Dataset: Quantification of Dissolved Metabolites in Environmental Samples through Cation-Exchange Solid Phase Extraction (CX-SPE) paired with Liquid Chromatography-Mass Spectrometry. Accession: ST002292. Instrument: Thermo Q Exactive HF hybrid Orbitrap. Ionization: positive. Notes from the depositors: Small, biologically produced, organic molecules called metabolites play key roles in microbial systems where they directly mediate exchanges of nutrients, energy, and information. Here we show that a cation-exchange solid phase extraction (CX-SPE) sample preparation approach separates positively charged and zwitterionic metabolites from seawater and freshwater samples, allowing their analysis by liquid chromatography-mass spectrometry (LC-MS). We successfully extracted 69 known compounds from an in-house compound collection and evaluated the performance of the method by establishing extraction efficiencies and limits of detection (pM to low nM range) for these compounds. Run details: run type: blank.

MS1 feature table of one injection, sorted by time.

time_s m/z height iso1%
354 297.160 3.4e4 -
354 126.077 3.3e4 -
354 229.199 3.3e4 -
354 331.201 2.7e4 -
354 319.055 2.1e4 -
354 258.243 1.9e4 -
354 369.102 1.8e4 -
354 182.118 1.7e4 -
354 245.095 1.6e4 -
354 210.185 1.6e4 -
354 300.201 1.5e4 -
355 277.199 4.5e4 -
355 663.453 2.2e4 -
355 370.186 2.0e4 -
355 268.154 1.9e4 -
355 165.139 1.7e4 -
355 452.321 1.6e4 -
355 436.342 1.5e4 -
355 262.238 1.3e4 -
356 382.201 2.3e4 -
356 410.374 2.0e4 -
356 657.255 1.9e4 -
356 416.214 1.9e4 -
356 406.056 1.8e4 -
356 345.181 1.6e4 -
357 245.078 2.4e4 -
357 216.066 1.5e4 -
357 222.113 1.4e4 -
357 406.222 1.4e4 -
358 109.101 2.6e4 -
358 388.197 1.4e4 -
359 112.062 8.8e4 -
359 107.061 6.6e4 -
359 144.081 3.5e4 -
359 106.065 3.3e4 -
359 97.051 2.8e4 -
359 137.082 2.5e4 -
359 146.118 2.3e4 -
359 85.051 2.3e4 -
359 117.102 2.2e4 -
